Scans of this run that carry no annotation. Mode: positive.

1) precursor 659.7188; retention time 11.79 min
mz;RA
81.0748;16
331.2570;15
351.2328;15
403.2795;16
407.2675;18
409.2845;23
440.9658;16
460.3954;17
466.8161;15
500.3421;16
519.3472;17
570.8846;17
599.9109;18
659.7216;100

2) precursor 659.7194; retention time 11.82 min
mz;RA
266.2065;16
305.1669;18
319.1935;18
324.7368;15
381.2619;15
391.9254;14
409.2833;22
454.3158;28
482.3460;14
483.3217;16
525.8704;17
600.4046;17
641.4734;15
659.7160;100

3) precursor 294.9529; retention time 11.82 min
mz;RA
115.9695;65
116.9764;16
117.9639;100
118.9774;10
119.9620;18
121.9568;11
126.9735;12
133.9797;15
135.9752;9
136.0018;14
158.9715;17
211.9596;16
237.1158;11
246.0547;11

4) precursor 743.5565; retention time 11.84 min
mz;RA
117.0962;46
380.2616;81
389.2669;100
409.2849;88
409.7899;52
438.3086;84
447.3113;77
467.3274;77
496.3487;50
505.3540;48
525.3691;60
621.4435;73
679.4880;60
737.5311;73

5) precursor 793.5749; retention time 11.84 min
mz;RA
186.1333;8
429.3099;6
496.8478;8
603.4277;6
621.4272;7
738.5321;6
744.8701;34
744.9299;7
745.2123;43
745.5416;28
745.8778;20
746.2091;14
781.5856;6
793.5768;100

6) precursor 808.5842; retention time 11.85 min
mz;RA
348.2469;10
359.2427;9
459.3204;10
489.3404;10
562.3831;16
677.9868;13
720.0413;9
744.8783;21
745.1929;13
759.8818;12
760.2136;21
760.5411;14
760.6117;11
808.5838;100

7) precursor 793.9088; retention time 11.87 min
mz;RA
117.0954;9
179.1237;12
380.2644;11
386.2719;11
394.2561;9
419.2724;12
424.2862;14
482.3378;12
744.8758;33
745.2076;57
745.5442;37
745.8801;20
746.2222;19
793.9134;100

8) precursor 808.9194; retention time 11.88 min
mz;RA
89.0637;15
288.1999;13
389.2606;26
497.3644;14
505.3591;13
569.3961;14
621.4430;16
744.8655;20
745.2025;27
759.8774;19
760.2263;16
764.5656;14
774.9017;15
808.9174;100

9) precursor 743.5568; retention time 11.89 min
mz;RA
117.0972;47
351.2419;49
380.2611;60
389.2669;100
409.2870;83
438.3064;99
438.8077;62
447.3159;71
467.3294;75
496.3503;72
525.3715;86
554.3986;79
563.3948;56
737.5399;58

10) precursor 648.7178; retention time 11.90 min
mz;RA
135.1131;25
158.9915;24
189.0272;22
317.2055;29
343.2512;24
351.2442;25
379.7437;22
406.2635;23
409.2849;27
450.6750;23
467.3320;49
469.5652;25
635.4471;22
648.7095;100

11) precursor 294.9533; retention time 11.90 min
mz;RA
102.0698;11
115.9700;100
116.9689;11
117.9646;91
118.9667;16
119.9587;17
133.9792;14
134.9838;11
158.9694;47
209.1528;13
211.9576;17
229.9634;17
247.9815;14
293.2132;11

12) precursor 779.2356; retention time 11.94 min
mz;RA
151.1149;8
344.2336;11
380.7706;9
389.2757;8
431.2917;9
467.3303;10
489.8380;11
490.3425;8
546.3838;8
621.4457;8
634.4459;10
664.4675;8
759.6313;8
779.2361;100

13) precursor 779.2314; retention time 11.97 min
mz;RA
157.1282;6
215.1778;6
331.2222;6
351.2403;6
491.3399;8
503.3358;5
518.3556;6
525.3748;6
547.3831;7
549.3717;6
554.3807;9
554.8976;6
576.4106;7
779.2320;100

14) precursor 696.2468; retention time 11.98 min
mz;RA
133.0935;19
291.2239;20
333.8770;24
450.6562;23
482.3356;19
483.3491;21
490.8210;20
497.8371;19
547.3817;20
563.3817;25
577.9792;20
642.9402;21
682.6574;20
696.2369;100

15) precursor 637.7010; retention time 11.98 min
mz;RA
53.0066;25
157.1088;26
370.6774;26
468.2932;26
468.8225;24
469.3392;25
504.3352;26
516.8657;25
517.8740;29
533.3425;24
547.4003;36
552.7249;27
617.7161;31
637.7046;100

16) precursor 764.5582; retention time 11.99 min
mz;RA
233.1855;13
409.2844;7
409.7876;7
438.3013;9
438.8010;9
447.3087;7
467.3275;18
496.3481;16
525.3719;11
563.3882;7
744.8750;10
745.2037;13
745.5598;7
764.5582;100

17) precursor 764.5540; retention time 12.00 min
mz;RA
255.1687;5
351.2372;5
409.2805;7
438.3034;8
438.8092;7
467.3207;6
496.3474;11
525.3698;8
545.3920;6
679.5023;5
744.8717;10
745.2015;16
745.8727;11
764.5573;100

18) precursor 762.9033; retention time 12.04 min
mz;RA
99.0870;66
186.1319;83
342.2343;58
351.2386;57
380.2568;54
409.2817;62
438.8074;100
447.3135;58
467.3228;93
496.3492;49
505.3527;50
583.4178;67
759.5436;58
759.8773;77

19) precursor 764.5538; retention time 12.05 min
mz;RA
117.0944;5
380.2568;6
409.2812;5
438.2998;10
438.8058;5
445.2935;4
467.3241;11
467.8352;4
495.3402;5
496.3394;5
554.3885;6
583.4104;3
737.5255;4
764.5527;100

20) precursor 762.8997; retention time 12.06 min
mz;RA
255.1702;37
313.2153;47
351.2437;43
380.2570;69
409.2799;86
438.2989;39
438.8008;35
467.3235;66
496.3461;100
505.3551;75
525.3577;38
583.9110;35
612.9370;35
759.8787;56

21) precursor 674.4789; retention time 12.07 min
mz;RA
144.0837;18
165.1069;19
181.0167;18
223.1527;21
255.1670;16
299.1712;17
322.7103;17
327.2294;18
454.9064;16
475.3133;18
504.3359;28
533.0291;19
663.5059;18
674.4789;100

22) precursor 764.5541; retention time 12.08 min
mz;RA
117.0965;3
351.2402;3
380.2604;5
409.2791;7
438.3025;5
438.8078;3
467.3262;4
467.8337;4
505.3557;5
525.8672;3
554.3970;4
564.4029;3
583.4214;4
764.5536;100

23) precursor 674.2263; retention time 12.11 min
mz;RA
158.9694;29
373.2458;24
410.2660;31
431.2863;33
439.2892;37
467.3149;23
504.3449;24
511.3515;28
525.3740;25
576.4022;29
583.4013;28
627.9325;34
672.0704;28
674.2317;100

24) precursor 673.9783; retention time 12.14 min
mz;RA
156.0861;22
387.2396;27
396.9231;21
475.3256;27
498.8422;21
508.3490;24
526.3860;23
569.9056;22
604.4173;23
621.7437;22
644.4776;22
659.7480;23
661.8330;29
673.9769;100

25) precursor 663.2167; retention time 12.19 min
mz;RA
118.1032;16
350.2516;17
400.7699;17
432.3104;18
439.8118;17
461.3145;17
487.9919;17
519.8336;17
548.3655;19
577.9061;16
603.4494;16
604.4216;17
661.4819;20
663.2210;100

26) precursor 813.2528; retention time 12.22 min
mz;RA
255.1697;19
373.2462;21
453.3127;24
481.3429;17
496.8491;16
525.3770;18
692.5200;18
764.2159;46
764.5610;79
764.8881;83
765.2149;25
765.2614;21
765.5485;34
813.2572;100

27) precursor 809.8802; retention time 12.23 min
mz;RA
244.1667;12
259.1844;13
328.2149;13
380.2508;12
424.2868;15
453.3271;13
511.8812;13
599.5380;12
737.5160;12
764.2191;74
764.5566;100
764.8874;41
765.2238;47
765.5421;23

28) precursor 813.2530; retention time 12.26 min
mz;RA
224.1664;8
295.2127;8
352.2446;8
361.2373;9
371.2583;7
424.2915;12
467.3071;9
496.3447;16
496.4731;8
764.2094;12
764.5539;25
764.8937;21
765.2346;13
813.2526;100

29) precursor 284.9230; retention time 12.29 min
mz;RA
115.9677;54
117.9647;27
192.8829;66
210.8922;100
215.8982;59
217.8949;31
220.8819;38
228.9045;87
230.8727;28
232.8822;36
235.9086;34
238.8951;30
246.9144;27
249.8688;26

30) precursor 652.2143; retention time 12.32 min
mz;RA
158.9656;24
177.1276;25
235.1535;24
295.2167;26
352.2288;26
402.2780;38
405.2523;33
446.2961;28
447.2985;32
603.7433;26
613.9365;27
633.5527;24
648.8092;28
652.2155;100

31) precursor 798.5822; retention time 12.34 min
mz;RA
186.1358;15
215.1637;9
373.2536;15
409.2802;12
438.7999;13
467.3365;9
489.3372;11
518.3593;12
532.0344;9
612.9567;13
621.4466;13
699.0219;9
769.8759;8
798.5818;100

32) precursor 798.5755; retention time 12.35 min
mz;RA
121.0903;6
247.8463;7
371.7641;6
376.2469;5
431.2872;6
431.7935;5
438.2952;6
460.3394;6
467.3253;8
548.4130;6
583.9959;6
605.4344;8
796.5566;6
798.5737;100

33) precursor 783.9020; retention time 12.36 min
mz;RA
177.1299;16
244.1748;14
273.1969;16
389.2635;16
409.2797;14
438.8162;14
447.3106;17
448.3956;16
467.8257;20
525.8645;15
670.4890;16
743.7659;14
747.7996;15
783.8983;100

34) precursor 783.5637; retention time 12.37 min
mz;RA
157.1074;21
244.1760;13
343.2352;14
380.7692;19
409.2859;21
409.7876;20
438.3014;17
467.8235;18
496.8580;15
525.3916;15
764.2200;15
764.5433;24
765.2368;16
783.5663;100

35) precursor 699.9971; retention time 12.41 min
mz;RA
90.9815;21
144.0885;21
344.7261;26
349.1993;21
395.9528;23
441.3055;27
482.3423;19
490.3309;19
503.3496;23
640.4105;21
664.2228;21
664.4636;27
673.2090;20
699.9894;100

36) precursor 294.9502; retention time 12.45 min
mz;RA
78.9370;17
104.9615;15
115.9678;78
116.9761;11
117.9628;100
119.9588;22
121.9582;11
138.0302;14
158.9732;20
184.0869;11
193.0596;12
235.2202;12
254.2963;16
265.1453;13

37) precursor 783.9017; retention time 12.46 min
mz;RA
351.2352;4
380.2628;4
409.2895;5
409.7776;4
438.3074;5
438.8067;5
496.3453;5
505.3467;7
525.3698;4
554.3885;4
583.4070;4
621.4451;5
743.5333;4
783.8992;100

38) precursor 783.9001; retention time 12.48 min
mz;RA
247.8355;7
380.7647;5
400.2779;6
409.2816;13
409.3268;6
409.7830;9
438.3073;8
447.3142;6
467.3240;7
496.8445;6
525.3766;13
583.4131;7
699.9905;5
783.9013;100

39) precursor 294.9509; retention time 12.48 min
mz;RA
76.9414;10
100.9775;9
115.9684;100
117.9644;49
125.9957;11
133.9780;28
143.1665;9
158.9679;10
211.9519;11
216.1056;10
226.1025;11
228.9693;10
238.1656;10
254.2945;10

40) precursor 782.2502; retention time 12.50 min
mz;RA
186.1282;63
342.2328;57
351.2383;46
380.2597;51
380.7629;64
389.2599;65
409.2833;83
467.3193;56
496.3462;52
496.8505;55
525.3658;100
563.4084;43
641.4552;43
737.5318;48

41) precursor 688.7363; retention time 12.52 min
mz;RA
89.0655;19
283.1880;16
337.7377;14
396.9423;14
416.9486;17
439.8116;15
467.3237;25
483.9991;14
518.3477;25
547.3847;19
547.7336;14
569.3950;17
684.1990;20
688.7378;100

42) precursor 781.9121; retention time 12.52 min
mz;RA
117.0954;75
157.1109;47
371.2561;52
380.2589;50
389.2647;83
409.2797;50
409.7832;70
410.2814;48
438.3046;100
467.8268;84
496.3513;46
496.8514;52
525.3668;48
737.5339;64

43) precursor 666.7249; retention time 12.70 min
mz;RA
158.9704;14
329.2508;13
362.9386;20
368.2539;15
381.7559;17
403.2771;24
435.9679;14
482.3275;15
487.3376;13
499.1615;13
597.7540;14
613.4166;19
614.4235;15
666.7234;100

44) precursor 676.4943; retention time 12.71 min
mz;RA
158.9675;77
380.2555;60
391.9440;60
401.9328;56
432.2826;65
435.2999;78
447.3021;67
467.3232;100
473.1783;68
518.3643;74
528.3742;65
533.8665;68
627.9434;89
674.4736;56

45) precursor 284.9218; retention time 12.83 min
mz;RA
115.9677;63
116.9757;38
117.9617;48
142.1644;27
192.8798;100
202.8744;29
210.8922;74
211.8928;22
212.8883;21
215.8984;25
220.8781;51
228.9040;58
235.9046;27
238.8872;22

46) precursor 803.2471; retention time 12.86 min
mz;RA
302.2219;9
313.2083;8
409.2702;9
438.3029;14
438.8103;8
447.3092;15
467.3218;16
496.3376;13
525.3698;8
554.8969;12
563.3882;11
583.9116;9
783.9375;9
803.2449;100

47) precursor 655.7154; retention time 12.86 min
mz;RA
99.0845;14
329.2569;15
359.2111;15
393.2672;14
430.7860;15
459.9743;16
545.7113;15
609.1172;14
611.9172;15
617.4720;15
620.9249;16
626.0030;16
650.6432;15
655.7165;100

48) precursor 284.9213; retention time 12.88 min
mz;RA
115.9668;63
116.9732;47
117.9599;36
192.8821;55
194.8774;56
210.8920;100
211.8887;35
212.8880;34
215.8940;62
228.9011;89
230.8984;51
233.9094;53
235.9036;36
238.8849;41

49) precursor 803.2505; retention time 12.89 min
mz;RA
371.2617;13
380.2579;12
389.2544;11
409.7829;14
438.2961;9
496.3485;18
554.3858;10
563.3992;9
583.9086;10
622.4458;9
640.4595;10
640.9476;9
641.4459;10
803.2466;100

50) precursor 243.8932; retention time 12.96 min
mz;RA
108.0573;12
114.9609;11
130.1638;30
133.9808;11
141.9888;23
142.1629;100
148.9706;15
184.2148;12
186.2324;42
187.2341;11
188.2420;12
215.1623;12
228.8997;12
242.2908;64

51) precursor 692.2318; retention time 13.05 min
mz;RA
206.1409;12
366.7423;11
388.2679;10
397.2426;10
409.8660;12
489.3262;10
490.3241;12
493.6762;10
504.8363;10
555.3831;17
583.9095;12
611.4185;10
656.9440;10
692.2342;100

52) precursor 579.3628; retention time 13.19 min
mz;RA
162.9991;13
184.0827;12
227.0879;14
260.1200;13
371.2310;13
397.1277;12
441.1036;13
444.1694;11
515.1323;11
534.2111;12
535.1627;11
545.6717;15
577.3580;11
579.3583;100

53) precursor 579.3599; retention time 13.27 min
mz;RA
90.9804;12
158.0285;12
158.9720;13
211.0922;13
241.0625;15
246.0731;14
255.0665;12
327.1219;14
354.2439;15
373.2335;15
458.6827;12
533.1144;12
577.3796;12
579.3609;100

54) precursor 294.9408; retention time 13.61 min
mz;RA
78.8727;11
94.9481;12
115.9653;83
116.9744;9
117.9598;100
119.9565;28
133.9776;18
135.0802;11
137.9721;18
158.9669;18
211.9501;9
229.9604;22
247.9660;16
254.2859;18

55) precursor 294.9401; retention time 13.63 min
mz;RA
90.9780;14
98.9621;13
115.9651;100
116.9709;31
117.9597;85
119.9542;16
121.9535;16
124.1079;12
135.9687;14
148.9605;14
158.9642;11
172.0850;11
205.1065;10
251.1403;11

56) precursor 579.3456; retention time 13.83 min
mz;RA
158.9641;11
160.9277;12
239.0344;11
267.0254;15
281.1234;13
343.2268;13
372.2213;12
373.2280;19
400.1614;12
434.2092;12
508.3510;12
532.2282;13
576.3380;12
579.3471;100

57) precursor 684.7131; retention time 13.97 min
mz;RA
247.8339;22
288.1905;23
351.7279;22
379.2349;25
380.2344;20
438.2970;23
475.3148;19
515.0745;20
548.3691;19
591.3860;24
612.9064;23
621.4092;26
649.4297;29
684.7136;100

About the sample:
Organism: Mus musculus
Mass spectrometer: maXis
Study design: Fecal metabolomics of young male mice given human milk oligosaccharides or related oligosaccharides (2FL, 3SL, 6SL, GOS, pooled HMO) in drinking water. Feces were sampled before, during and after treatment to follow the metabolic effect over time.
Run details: material: feces; treatment: drinking water only (control); time: day of treatment: d5; method: C18 reverse phase, positive ESI LC-MS/MS; treatment stage: Treatment
MassIVE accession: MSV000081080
